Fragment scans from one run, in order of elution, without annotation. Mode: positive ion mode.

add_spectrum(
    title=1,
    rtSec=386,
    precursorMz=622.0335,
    peaks=[(393.9777, 4), (475.9974, 5), (477.9925, 5), (540.0059, 19), (558.0193, 6), (622.0307, 100)]
)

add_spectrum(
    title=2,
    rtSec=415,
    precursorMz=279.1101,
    peaks=[(105.0453, 12), (152.0712, 31), (153.0764, 5), (165.0791, 31), (166.0844, 16), (167.0947, 95), (168.0976, 18), (176.0738, 9), (177.0785, 47), (178.0851, 100), (179.0928, 30), (180.0964, 5), (194.0805, 27), (195.0866, 61), (196.0919, 10), (205.0791, 24), (223.0826, 23), (224.0888, 4)]
)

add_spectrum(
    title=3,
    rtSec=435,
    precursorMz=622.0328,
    peaks=[(287.9540, 5), (393.9715, 7), (455.9861, 4), (475.9946, 5), (477.9891, 11), (540.0027, 20), (558.0088, 5), (622.0311, 100)]
)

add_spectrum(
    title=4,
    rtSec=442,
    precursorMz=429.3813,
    peaks=[(172.1218, 12), (200.1158, 12), (218.1252, 46), (246.1171, 8), (386.3072, 100), (387.3152, 7), (411.3660, 3)]
)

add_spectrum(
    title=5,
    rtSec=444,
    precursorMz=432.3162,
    peaks=[(119.0855, 2), (120.0897, 3), (172.1223, 14), (200.1174, 12), (218.1248, 44), (219.1296, 5), (246.1156, 7), (264.1315, 2), (386.3075, 100), (387.3118, 21), (388.3130, 3), (432.3125, 7)]
)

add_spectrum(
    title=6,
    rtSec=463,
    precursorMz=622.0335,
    peaks=[(331.9586, 4), (393.9727, 8), (475.9906, 6), (477.9906, 11), (540.0029, 18), (558.0155, 5), (622.0298, 100)]
)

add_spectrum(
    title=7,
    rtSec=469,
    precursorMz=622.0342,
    peaks=[(393.9745, 5), (413.9832, 4), (455.9928, 4), (477.9906, 7), (540.0056, 16), (558.0186, 6), (622.0298, 100)]
)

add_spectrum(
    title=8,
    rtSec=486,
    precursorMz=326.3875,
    peaks=[(184.2119, 2), (186.2303, 24), (187.2339, 2), (326.3828, 100)]
)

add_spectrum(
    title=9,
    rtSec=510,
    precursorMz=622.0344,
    peaks=[(393.9751, 5), (413.9789, 5), (455.9835, 5), (475.9934, 5), (477.9899, 8), (540.0077, 17), (541.0043, 5), (558.0142, 6), (622.0295, 100)]
)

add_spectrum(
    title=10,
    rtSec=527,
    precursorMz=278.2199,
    peaks=[(134.0714, 8), (150.0651, 10), (151.0723, 100), (152.0757, 6), (166.0955, 45), (167.1017, 6), (278.2173, 11)]
)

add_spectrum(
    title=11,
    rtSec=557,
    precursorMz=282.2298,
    peaks=[(106.0756, 2), (134.1063, 42), (135.1087, 4), (169.0992, 1), (210.1356, 8), (211.1422, 11), (212.1461, 2), (224.1510, 1), (282.2269, 100)]
)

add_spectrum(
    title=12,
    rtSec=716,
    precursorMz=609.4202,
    peaks=[(369.2050, 3), (441.2225, 6), (609.4142, 100)]
)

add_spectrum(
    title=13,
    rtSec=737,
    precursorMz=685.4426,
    peaks=[(497.2739, 4), (685.4386, 100)]
)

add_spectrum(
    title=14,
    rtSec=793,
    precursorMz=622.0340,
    peaks=[(291.9426, 3), (331.9601, 5), (455.9797, 4), (475.9909, 5), (477.9875, 6), (540.0062, 15), (558.0167, 6), (622.0300, 100)]
)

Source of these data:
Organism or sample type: Xanthomonas retroflexus and Paenibacillus amylolyticus
Acquired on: microTOF LC
Preparation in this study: Agar plugs extracted with methanol, butanol and ethyl acetate, pooled, dried and redissolved in 20% methanol. Kinetex C18 column, water/acetonitrile with formic acid gradient, micrOTOF-Q II, positive ESI, data-dependent MS/MS.
Treatment: co-culture interaction zone
Time: 48 h
Medium: 50% tryptic soy agar
Extract: pooled methanol, butanol and ethyl acetate
Title: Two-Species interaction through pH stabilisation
